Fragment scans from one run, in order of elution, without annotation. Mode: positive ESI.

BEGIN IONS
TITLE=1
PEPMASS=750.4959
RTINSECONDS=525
750.495 999
748.492 43
748.154 67
747.820 82
747.487 105
665.410 33
447.296 35
433.242 31
389.251 29
175.138 44
157.127 30
157.107 29
117.094 52
103.043 32
END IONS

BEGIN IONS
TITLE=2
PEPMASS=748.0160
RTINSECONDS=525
745.515 731
745.181 893
744.847 555
723.449 315
563.372 285
447.295 334
433.247 349
233.177 459
175.136 999
157.108 301
117.095 705
115.080 341
103.043 297
99.084 337
END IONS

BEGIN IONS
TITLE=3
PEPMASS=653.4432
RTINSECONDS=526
650.431 335
641.376 382
563.375 511
505.332 674
447.291 741
389.254 615
331.211 500
313.202 365
233.177 389
175.136 810
157.125 597
133.089 634
117.095 999
108.090 354
END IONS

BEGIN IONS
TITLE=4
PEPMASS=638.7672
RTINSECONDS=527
636.408 271
621.413 459
563.377 451
505.334 525
447.294 821
389.253 730
371.239 354
313.201 285
233.176 321
177.115 409
175.137 562
133.090 443
117.095 999
115.079 522
END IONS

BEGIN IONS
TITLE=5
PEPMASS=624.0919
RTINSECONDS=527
622.031 360
621.411 433
621.072 342
620.733 254
611.359 324
563.377 379
553.318 325
505.335 482
447.295 561
389.250 405
313.200 258
233.177 312
175.137 488
117.095 999
END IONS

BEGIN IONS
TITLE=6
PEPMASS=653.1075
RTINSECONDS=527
650.748 347
650.417 502
650.086 792
649.752 999
649.422 378
641.371 388
563.374 345
505.337 573
447.299 568
389.253 619
233.179 435
175.137 605
157.127 413
117.094 648
END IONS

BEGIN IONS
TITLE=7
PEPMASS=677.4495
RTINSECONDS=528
677.447 999
674.767 91
674.443 125
642.439 89
641.940 114
641.439 231
505.333 66
447.297 51
389.251 56
175.135 71
157.126 54
117.096 97
115.080 53
99.086 54
END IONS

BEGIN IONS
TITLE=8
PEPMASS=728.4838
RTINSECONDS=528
728.481 999
679.427 27
621.382 23
563.347 29
505.301 37
447.295 54
447.263 33
389.251 35
389.218 26
233.178 24
186.128 27
175.136 51
117.095 53
117.059 24
END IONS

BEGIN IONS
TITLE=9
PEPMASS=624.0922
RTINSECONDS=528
622.028 429
621.415 349
611.365 480
563.377 387
553.320 337
505.335 572
447.295 999
437.238 384
389.253 726
331.210 393
313.201 419
175.137 390
133.090 378
117.095 906
END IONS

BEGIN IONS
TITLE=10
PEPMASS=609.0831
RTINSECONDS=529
606.403 692
606.059 370
567.337 476
563.375 660
505.334 951
447.290 936
393.209 550
389.251 797
331.212 435
313.198 401
175.138 877
133.088 661
117.095 999
89.064 336
END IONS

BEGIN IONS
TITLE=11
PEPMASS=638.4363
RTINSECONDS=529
635.746 321
635.410 736
635.075 872
621.425 369
597.340 338
563.374 410
539.300 315
505.332 410
447.293 645
389.251 999
371.243 293
175.136 436
133.090 386
117.095 600
END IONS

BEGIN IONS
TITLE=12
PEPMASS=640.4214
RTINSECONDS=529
640.420 999
638.712 113
638.381 113
637.682 64
637.421 82
597.346 75
563.376 76
505.336 125
481.264 66
447.295 137
389.251 172
175.136 110
133.089 91
117.095 111
END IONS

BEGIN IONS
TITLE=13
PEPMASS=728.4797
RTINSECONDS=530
728.482 999
699.476 23
679.429 22
621.390 30
563.378 21
563.341 24
505.328 36
447.298 35
447.255 34
389.253 47
389.217 21
233.177 24
175.136 52
117.095 78
END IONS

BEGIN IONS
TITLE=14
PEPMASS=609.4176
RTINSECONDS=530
606.392 295
567.335 323
563.376 406
509.289 266
505.337 537
469.292 241
447.294 618
393.213 280
389.252 999
331.212 264
313.203 323
175.137 561
117.095 557
89.064 301
END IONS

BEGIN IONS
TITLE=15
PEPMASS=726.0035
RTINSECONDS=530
722.493 572
679.433 371
563.344 445
505.331 400
505.300 490
447.290 440
447.258 444
389.255 596
233.175 387
175.135 898
157.125 414
117.094 999
117.059 464
115.079 400
END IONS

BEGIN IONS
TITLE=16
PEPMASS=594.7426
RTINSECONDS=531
592.388 251
592.058 251
591.719 284
591.369 255
563.370 341
523.315 483
505.331 676
447.290 635
389.252 999
331.212 353
313.200 343
175.137 317
133.090 576
117.095 572
END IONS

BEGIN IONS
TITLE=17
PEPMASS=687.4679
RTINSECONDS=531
685.464 327
684.774 440
684.450 703
684.110 419
629.755 414
629.420 371
447.290 361
233.178 361
177.115 370
175.137 999
157.126 476
133.090 766
117.094 885
115.080 337
END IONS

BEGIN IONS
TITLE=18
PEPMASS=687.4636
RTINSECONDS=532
685.447 415
684.444 594
684.111 581
629.756 708
629.423 582
389.253 450
233.176 619
177.116 725
175.138 716
157.125 430
133.089 801
117.094 999
115.080 483
99.084 659
END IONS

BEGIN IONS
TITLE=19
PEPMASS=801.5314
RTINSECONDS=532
801.529 999
709.433 34
651.393 32
593.348 30
535.307 33
505.338 39
447.295 31
389.253 35
233.180 31
186.126 39
175.137 49
157.108 31
117.095 56
99.085 28
END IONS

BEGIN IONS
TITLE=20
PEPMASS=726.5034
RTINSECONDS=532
722.992 981
563.342 438
505.331 520
447.295 394
447.255 443
389.252 660
389.220 462
233.180 734
186.128 487
175.138 772
157.124 595
117.095 999
117.059 359
115.078 461
END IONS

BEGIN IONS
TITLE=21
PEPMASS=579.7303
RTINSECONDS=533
577.382 350
577.047 384
563.381 426
537.325 321
505.332 485
447.294 999
429.284 304
389.254 753
313.199 340
305.158 292
233.176 350
175.138 617
133.089 305
117.094 659
END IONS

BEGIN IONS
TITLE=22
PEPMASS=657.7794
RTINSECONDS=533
655.429 591
655.099 837
654.759 812
521.326 286
505.334 452
447.292 605
393.214 321
389.251 528
177.115 465
175.136 613
157.124 377
133.089 745
117.095 999
89.064 358
END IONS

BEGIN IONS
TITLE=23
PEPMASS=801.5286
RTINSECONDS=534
801.528 999
709.433 40
651.394 27
563.377 26
505.335 29
447.293 46
419.226 25
389.253 42
233.178 26
186.128 25
175.137 47
157.125 29
157.107 32
117.094 51
END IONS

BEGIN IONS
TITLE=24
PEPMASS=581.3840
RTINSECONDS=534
581.383 999
563.379 59
537.323 68
505.333 102
447.297 141
421.246 41
389.251 148
371.245 44
363.197 43
331.214 58
299.141 140
175.136 57
133.089 51
117.094 97
END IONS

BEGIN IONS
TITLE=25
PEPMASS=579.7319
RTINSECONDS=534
537.322 278
505.332 488
448.298 241
447.295 999
389.252 647
371.243 305
363.202 229
331.212 317
313.204 254
177.116 249
175.135 328
133.091 256
117.094 648
87.048 253
END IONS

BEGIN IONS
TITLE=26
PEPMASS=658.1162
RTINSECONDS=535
655.433 676
655.094 524
654.756 465
563.376 516
505.333 405
447.292 489
389.254 529
233.179 492
175.137 801
133.090 675
117.094 999
115.078 436
99.085 664
89.063 472
END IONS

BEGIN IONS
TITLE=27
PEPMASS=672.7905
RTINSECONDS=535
670.960 698
670.459 999
669.948 92
669.764 62
669.443 182
641.370 56
505.334 77
447.293 67
389.252 77
175.137 108
157.126 73
133.089 78
117.095 133
99.085 61
END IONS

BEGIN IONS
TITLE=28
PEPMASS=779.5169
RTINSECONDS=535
779.517 999
723.449 24
665.409 28
563.376 32
505.335 37
491.288 27
447.293 36
389.250 35
233.179 30
179.104 30
175.136 61
157.125 34
117.095 54
99.084 27
END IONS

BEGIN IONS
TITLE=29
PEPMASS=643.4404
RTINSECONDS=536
640.758 325
640.422 999
640.083 608
563.377 310
505.336 300
447.294 431
389.250 335
233.179 306
177.117 356
175.136 611
133.089 557
117.095 739
115.078 318
89.063 327
END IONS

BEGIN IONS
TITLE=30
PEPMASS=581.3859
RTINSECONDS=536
581.384 999
563.376 55
537.321 53
505.336 64
479.283 54
447.294 125
389.251 103
371.247 63
363.204 76
313.204 57
299.142 139
175.137 62
117.094 83
87.049 53
END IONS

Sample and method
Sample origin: Mus musculus
MS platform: impact
This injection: latitude and longitude as deposited: 32.84 N, 117.26 W; health: healthy; infection phase: post; extract: 50% methanol; material: feces; treatment: uninfected control; time: day 17 post-infection; method: LC-MS C18 positive ESI, maXis Impact
Tags: Chagas, fecal, Trypanosoma cruzi
